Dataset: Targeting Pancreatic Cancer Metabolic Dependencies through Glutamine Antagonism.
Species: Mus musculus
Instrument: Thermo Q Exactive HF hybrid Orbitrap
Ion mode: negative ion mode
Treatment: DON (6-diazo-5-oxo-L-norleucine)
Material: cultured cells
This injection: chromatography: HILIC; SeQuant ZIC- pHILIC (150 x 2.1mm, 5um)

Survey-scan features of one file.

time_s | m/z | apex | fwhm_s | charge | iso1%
1714 | 127.9830 | 2.8e4 | 11 | - | -
1714 | 76.9569 | 2.7e4 | 29 | - | -
1715 | 94.9628 | 1.1e5 | 8 | - | -
1716 | 94.9965 | 1.2e5 | 7 | - | -
1719 | 94.9632 | 9.4e4 | 12 | - | -
1721 | 134.9720 | 3.3e4 | 84 | - | -
1722 | 91.0052 | 5.5e4 | 7 | - | -
1722 | 166.0146 | 3.1e4 | 7 | - | -
1722 | 121.8898 | 2.6e4 | 8 | - | -
1727 | 76.9813 | 2.8e4 | 34 | - | -
1729 | 125.8988 | 6.6e4 | 15 | - | -
1730 | 172.9167 | 4.1e4 | 18 | - | -
1733 | 168.0495 | 2.7e4 | 19 | - | -
1734 | 139.0059 | 9.5e4 | 16 | - | -
1740 | 125.8988 | 5.9e4 | 10 | - | -
1742 | 94.9628 | 1.1e5 | 22 | - | -
1742 | 172.9973 | 3.0e4 | 10 | - | -
1745 | 91.0056 | 5.3e4 | 17 | - | -
1745 | 166.0155 | 3.2e4 | 29 | - | -
1746 | 114.9351 | 1.1e5 | 38 | - | -
1748 | 125.8987 | 6.0e4 | 10 | - | -
1751 | 91.0367 | 5.8e4 | 37 | - | -
1751 | 172.9985 | 4.1e4 | 47 | - | -
1751 | 166.0923 | 3.3e4 | 37 | - | -
1751 | 76.9811 | 2.8e4 | 29 | - | -
1752 | 94.9963 | 1.2e5 | 26 | - | -
1752 | 167.0569 | 3.2e4 | 41 | - | -
1753 | 114.9350 | 9.7e4 | 16 | - | -
1756 | 154.9586 | 3.8e4 | 66 | - | -
1762 | 94.9624 | 9.4e4 | 15 | - | -
1762 | 91.0049 | 5.1e4 | 11 | - | -
1762 | 172.9151 | 3.2e4 | 11 | - | -
1763 | 122.9664 | 9.3e4 | 30 | - | -
1763 | 166.0139 | 3.2e4 | 30 | - | -
1770 | 134.9720 | 2.6e4 | 29 | - | -
1774 | 125.8987 | 5.9e4 | 22 | - | -
1774 | 172.9694 | 3.3e4 | 21 | - | -
1776 | 94.9629 | 1.0e5 | 15 | - | -
1776 | 172.9163 | 3.5e4 | 14 | - | -
1776 | 166.0150 | 3.1e4 | 14 | - | -
1778 | 140.9774 | 2.9e4 | 12 | - | -
1785 | 121.8883 | 2.6e4 | 7 | - | -
1788 | 94.9624 | 7.9e4 | 8 | - | -
1788 | 91.0367 | 5.7e4 | 12 | - | -
1789 | 94.9962 | 1.1e5 | 4 | - | -
